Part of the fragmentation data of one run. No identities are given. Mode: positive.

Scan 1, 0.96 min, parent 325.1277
strong (>30%): 112.051 288.108 306.117
medium (5-30%): 85.028 87.070 95.023 97.030 98.060 102.967 106.064 112.061 128.072 145.055 147.077 161.068 162.076 166.082 174.069 184.060 221.129 240.089 306.060 307.142
weak (<5%): 79.060 95.060 99.061 112.071 117.059 127.048 130.084 147.045 241.092 261.115 266.104 289.097 289.115

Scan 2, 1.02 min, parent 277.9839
strong (>30%): 242.102 260.112
medium (5-30%): 100.076 112.077 116.071 128.034 128.071 149.025 153.956 176.985 196.098 214.106 219.057 232.118 243.108 261.112
weak (<5%): 84.081 121.029 149.040 149.064 154.087 173.046 177.992 194.996 196.061 201.044 202.019 203.001 203.980 203.985 216.083 232.078 232.147 233.120 236.027 260.154

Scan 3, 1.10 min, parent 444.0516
strong (>30%): 97.028 118.086
medium (5-30%): 98.031 119.086 152.058 213.018 325.038 381.151
weak (<5%): 95.060 111.056 113.031 114.041 128.015 129.055 140.074 147.069 149.021 156.073 157.108 161.124 172.097 175.086 187.012 195.005 196.095 205.120 206.064 214.017 248.119 254.025 326.054 328.116 332.150 365.134 442.133 442.195

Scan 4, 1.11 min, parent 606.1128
strong (>30%): 152.057 444.031
medium (5-30%): 97.029 135.030 204.087 325.046 443.991
weak (<5%): 82.066 118.086 126.067 135.060 138.053 138.065 142.092 152.091 152.117 155.094 168.070 205.092 230.046 328.180 348.071 349.071 354.019 383.915 405.010 444.098 445.031 445.038 445.043 445.067 446.063 494.072 505.100 508.940 561.106

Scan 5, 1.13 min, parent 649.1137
strong (>30%): 97.029 325.043
medium (5-30%): 213.016 227.064
weak (<5%): 98.030 118.086 162.076 206.077 221.980 226.984 227.028 241.038 258.025 263.031 266.933 277.123 278.011 291.946 325.095 326.042 326.065 327.047 348.077 375.020 385.095 396.970 409.229 409.248 417.036 466.981 493.049 531.063 558.618 575.914 634.294 647.271

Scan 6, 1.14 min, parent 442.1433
strong (>30%): 97.028 118.087 325.042
medium (5-30%): 84.049 113.035 119.085 143.028 151.061 213.018 227.062 325.075 326.044 379.142 397.156 398.158
weak (<5%): 98.035 98.984 119.983 130.058 134.072 143.080 154.043 168.064 172.970 181.090 190.026 212.091 241.085 275.049 275.077 275.101 291.104 306.072 378.979 381.208 381.809

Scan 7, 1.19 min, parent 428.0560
strong (>30%): 136.062
medium (5-30%): 136.078 175.106 348.071
weak (<5%): 85.028 102.053 106.066 113.061 152.991 160.067 164.941 177.132 186.105 187.977 190.071 190.088 192.992 198.091 210.885 210.953 232.063 243.072 245.033 262.083 266.144 293.001 294.076 303.115 309.130 328.153 330.934 331.001 331.068 372.176 390.134 409.892

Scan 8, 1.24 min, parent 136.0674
strong (>30%): 94.040 119.036
medium (5-30%): 91.052 92.025 109.053 109.074 112.050 119.890
weak (<5%): 106.118 121.076

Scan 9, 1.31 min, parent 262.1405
strong (>30%): 84.047 88.038 107.061 118.942 127.041 127.088 130.044 136.040 136.952 148.986 149.978 153.955 154.044 157.106 159.971 176.982 176.993 177.975 179.060 182.053 186.078 198.115 199.118 216.121 222.017 260.133
medium (5-30%): 91.947 122.070 131.081 180.100 180.135 182.034 197.138 200.054 244.142 246.184

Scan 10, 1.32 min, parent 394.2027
strong (>30%): 86.061 133.029 169.097 238.068 310.148 358.158 376.175
medium (5-30%): 121.081 124.069 137.079 170.099 171.108 172.061 176.084 180.030 195.071 196.071 206.064 213.946 214.082 214.118 215.103 226.136 229.122 232.131 233.991 245.081 249.097 256.085 264.139 293.893 340.151 369.026 375.140 376.161 392.214

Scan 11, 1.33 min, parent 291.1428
strong (>30%): 175.116 232.076
medium (5-30%): 84.082 95.057 104.076 113.067 123.944 129.976 130.103 138.081 140.034 144.081 145.001 148.070 151.041 161.093 168.064 185.042 185.110 189.087 195.075 196.062 203.112 210.089 215.905 219.879 220.978 228.116 232.999 233.027 233.086 238.081 238.133 249.113 266.129 274.127

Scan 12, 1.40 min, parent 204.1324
strong (>30%): 85.029
medium (5-30%): 99.049 145.048
weak (<5%): 84.081 84.090 84.968 85.086 86.032 86.103 87.034 88.038 94.065 100.075 100.092 101.078 113.962 114.092 116.986 122.978 125.000 129.077 132.961 132.995 136.959 144.101 144.110 144.151 147.861 147.971 148.984 161.013 168.984 184.114 195.001

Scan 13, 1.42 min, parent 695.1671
strong (>30%): 136.062 348.070
medium (5-30%): 349.072
weak (<5%): 97.029 137.066 350.077

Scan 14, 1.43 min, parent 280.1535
strong (>30%): 149.022 216.122 244.118 262.126
medium (5-30%): 114.090 118.088 128.062 130.088 153.956 171.032 176.985 194.996 198.112 216.144 217.126 219.746 234.133 245.121 263.134
weak (<5%): 84.082 85.028 112.040 135.945 136.065 136.953 149.045 156.000 162.967 167.967 176.971 177.988 196.003 198.139 205.009 219.059 262.164

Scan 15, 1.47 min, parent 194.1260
strong (>30%): 107.049 135.044 138.066
medium (5-30%): 102.057 110.076 112.034 116.964 132.042 136.045 138.078 140.016 143.175 153.853 161.130 165.101 174.087 175.889 187.962

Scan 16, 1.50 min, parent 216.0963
strong (>30%): 87.045 118.940 130.052 132.994 134.956 151.088 152.069 176.984 176.995 198.069 198.077
medium (5-30%): 86.070 88.976 95.072 100.965 112.991 114.986 123.979 124.076 124.084 125.080 130.962 134.972 136.950 141.003 155.084 158.973 166.003 166.986 169.098 188.061 199.079 199.116 208.009 209.013 210.087

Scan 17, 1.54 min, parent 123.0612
strong (>30%): 80.050
medium (5-30%): 78.034 81.051 96.044 106.029
weak (<5%): 69.985 79.039 80.076 84.080 93.022 93.060 95.066 96.066 105.045 108.036 120.056

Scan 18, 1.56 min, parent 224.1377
strong (>30%): 91.054 93.071 121.068 165.054
medium (5-30%): 77.038 79.052 91.062 91.073 92.059 93.076 94.073 95.049 95.063 105.053 109.066 113.059 115.053 119.048 121.096 122.036 123.068 152.059 165.066 166.058 170.914 179.122 183.073 190.018
weak (<5%): 91.086 91.984 115.113 186.914 194.006

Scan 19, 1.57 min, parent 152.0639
strong (>30%): 76.015 86.943 107.049 134.060 134.972 135.033 150.030
medium (5-30%): 126.864

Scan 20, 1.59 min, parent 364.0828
strong (>30%): 152.057
medium (5-30%): 135.030 152.075 153.041 153.059
weak (<5%): 97.026 97.034 110.035 128.046 151.042 151.060 152.100 154.043 154.063

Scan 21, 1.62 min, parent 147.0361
strong (>30%): 87.009
medium (5-30%): 84.043 86.107 91.036 103.020 103.049 106.069 119.968 121.024 121.032 129.013 129.021 130.084 136.956 145.106
weak (<5%): 70.902 122.013

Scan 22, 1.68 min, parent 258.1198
strong (>30%): 84.044 130.050
medium (5-30%): 103.054 120.052 124.036 128.081 129.065 130.079 131.058 136.953 147.077 148.103 158.086 158.980 159.966 166.048 167.083 175.124 176.982 177.044 178.993 185.094 185.978 187.121 188.922 191.973 195.073 195.110 200.002 201.975 204.945 219.018 223.039 223.075 224.087 241.080

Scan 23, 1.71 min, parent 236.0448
strong (>30%): 84.044 125.006 162.033 176.985 193.025 194.998
medium (5-30%): 85.046 86.060 90.949 97.004 99.079 104.074 114.065 114.984 117.958 121.037 130.981 131.053 135.943 142.096 148.992 152.996 153.960 154.072 161.889 164.996 167.002 174.073 177.988 188.052 191.083 193.041 195.039 200.074 217.810 224.922

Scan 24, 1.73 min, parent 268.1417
strong (>30%): 84.046 94.065 121.076 122.061 137.045 232.107
medium (5-30%): 93.057 95.068 104.048 106.065 109.075 122.077 123.067 129.063 130.049 132.068 138.049 175.088 187.091 188.087 205.098 232.139 233.092 250.120 251.119
weak (<5%): 95.052 95.077 105.054 119.036 122.098 124.076 129.070 178.076 201.981 204.123 247.995

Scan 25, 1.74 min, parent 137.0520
strong (>30%): 110.034 119.036 120.034
medium (5-30%): 92.028 94.040 95.024 95.046 105.034 107.047 110.044 111.037 119.050 119.883 120.054 120.119 120.136 120.914 131.996

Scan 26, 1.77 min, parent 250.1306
strong (>30%): 121.076 232.109
medium (5-30%): 84.046 89.038 91.053 104.050 106.065 118.064 121.101 122.079 130.048 162.036 186.106 187.088 233.091 233.108
weak (<5%): 78.046 95.050 102.033 105.051 107.068 122.088 125.002 128.061 130.059 132.074 135.054 145.082 159.094 162.049 188.089 188.101 193.087 232.145 234.033 248.103

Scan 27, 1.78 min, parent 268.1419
strong (>30%): 94.065 121.076 122.060 123.067 232.108
medium (5-30%): 84.044 93.057 95.069 104.051 106.065 109.077 122.078 130.051 139.087 175.085 187.087 233.092 233.111 250.118
weak (<5%): 77.039 91.055 92.050 94.087 105.058 124.073 129.065 131.056 137.047 147.077 174.101 204.111 205.096 232.132 232.137 234.102 251.118

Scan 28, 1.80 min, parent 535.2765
strong (>30%): 121.076 250.119 268.130
medium (5-30%): 94.065 122.060 123.067 232.108 233.091 250.150 251.122 268.159 269.131
weak (<5%): 84.044 84.053 95.070 109.077 121.103 122.077 129.065 130.049 139.087 147.076 186.101 187.085 204.112 205.096 221.097 232.143 233.113 250.176 250.189 251.153 268.212 269.157 270.129 270.142

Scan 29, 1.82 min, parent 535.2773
strong (>30%): 250.119 268.130
medium (5-30%): 94.064 121.076 123.067 130.050 232.109 233.092 251.122 268.161 269.132
weak (<5%): 84.043 121.098 121.102 122.059 122.076 129.067 130.061 139.086 187.085 205.094 232.153 233.110 250.156 251.105 268.189 269.169 270.139

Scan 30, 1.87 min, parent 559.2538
strong (>30%): 121.076 250.118 268.129
medium (5-30%): 94.065 123.066 139.087 232.109 250.159 251.122 269.126 290.108
weak (<5%): 94.079 94.120 122.068 127.036 130.049 138.077 142.090 186.132 187.081 200.078 205.107 232.125 233.092 250.178 251.106 251.156 251.188 267.018 268.174 269.143 277.052 290.122 332.999 411.012 451.801

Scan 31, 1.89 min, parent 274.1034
strong (>30%): 97.028 97.035 130.050 142.050 154.049 176.985 192.066 202.997 203.000 238.070
medium (5-30%): 81.034 84.048 86.065 94.066 99.055 109.028 113.043 114.090 118.960 130.063 136.038 158.975 164.083 165.071 175.011 175.993 177.014 190.128 192.994 216.089 236.037 238.106 239.077 240.096 244.073 256.069

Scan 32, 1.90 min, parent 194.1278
strong (>30%): 86.056 107.048 111.008 135.046 138.072 176.098
medium (5-30%): 96.048 108.053 121.064 133.071 135.090 136.036 136.049 136.846 148.077 162.066 164.993 165.028 175.151 176.070 176.169 177.073 182.088
weak (<5%): 175.867

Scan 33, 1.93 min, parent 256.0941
strong (>30%): 126.064 142.076
medium (5-30%): 95.064 97.028 103.057 106.979 107.064 114.968 116.082 125.000 126.082 131.998 142.056 145.928 146.085 155.079 159.951 160.005 164.152 175.013 175.086 176.090 178.062 181.065 183.104 185.067 186.077 191.085 191.117 194.140 197.144 202.091 202.995 206.942 210.088 240.116

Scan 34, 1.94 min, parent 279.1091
strong (>30%): 149.022 153.956 176.985 219.057
medium (5-30%): 90.948 92.049 108.047 116.960 118.946 120.960 121.029 121.037 130.053 132.997 135.946 136.037 136.955 137.050 148.990 149.044 153.065 154.963 158.974 162.966 167.035 177.984 178.982 183.050 193.989 194.995 195.004 201.046 203.004 205.015 219.075 236.032

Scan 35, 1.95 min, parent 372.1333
strong (>30%): 85.025 97.031 127.039 136.061 163.061 175.025 329.076
medium (5-30%): 92.051 95.087 142.051 145.051 152.921 154.083 154.989 161.994 165.083 165.105 174.991 175.084 176.058 190.992 193.060 212.122 230.914 232.082 233.937 250.122 283.077 301.093 303.864 304.820 307.131 311.077 312.948 326.043 343.117

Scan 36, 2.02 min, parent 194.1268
strong (>30%): 107.049 130.067 135.041 135.051 138.066
medium (5-30%): 77.042 81.070 124.998 136.043 136.052 139.877 144.103 160.053 176.070
weak (<5%): 130.035

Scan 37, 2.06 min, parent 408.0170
strong (>30%): 190.965 207.965 225.978 290.976 290.985 307.987 308.990 325.992
medium (5-30%): 96.069 118.088 120.961 143.951 152.034 158.093 162.968 163.976 179.966 179.976 179.987 180.977 184.975 194.992 205.015 208.135 208.975 248.991 250.127 255.132 291.021 309.074 310.087 323.007 326.032 350.136 389.007 391.175

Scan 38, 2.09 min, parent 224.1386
strong (>30%): 121.064 165.054
medium (5-30%): 91.055 91.063 92.062 93.066 94.074 95.085 103.049 105.056 112.039 116.988 118.038 119.050 121.086 122.062 122.072 132.082 134.973 136.036 140.022 140.036 140.046 149.025 150.094 151.090 154.051 160.067 161.967 163.038 182.996 217.101
weak (<5%): 121.014 130.072 149.044 172.950

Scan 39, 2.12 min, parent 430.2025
strong (>30%): 136.063 137.064 175.089 266.112
medium (5-30%): 84.043 92.051 94.064 97.027 109.076 121.057 121.076 130.046 136.090 148.070 154.024 187.086 200.993 203.080 203.103 219.047 232.009 240.964 249.089 251.118 264.120 266.129 266.154 267.112 300.058 312.001 348.067 348.986 366.443 387.891 412.186 430.204

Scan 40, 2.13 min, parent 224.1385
strong (>30%): 91.053 93.068 165.056
medium (5-30%): 83.063 94.071 103.049 103.056 104.035 106.957 110.061 118.085 119.047 121.065 122.094 128.025 136.033 140.034 149.046 151.022 153.038 166.050 167.054 178.119 178.154 186.072 205.133 206.141 212.955
weak (<5%): 94.037 123.963 139.973 165.006 180.129 185.867 205.065
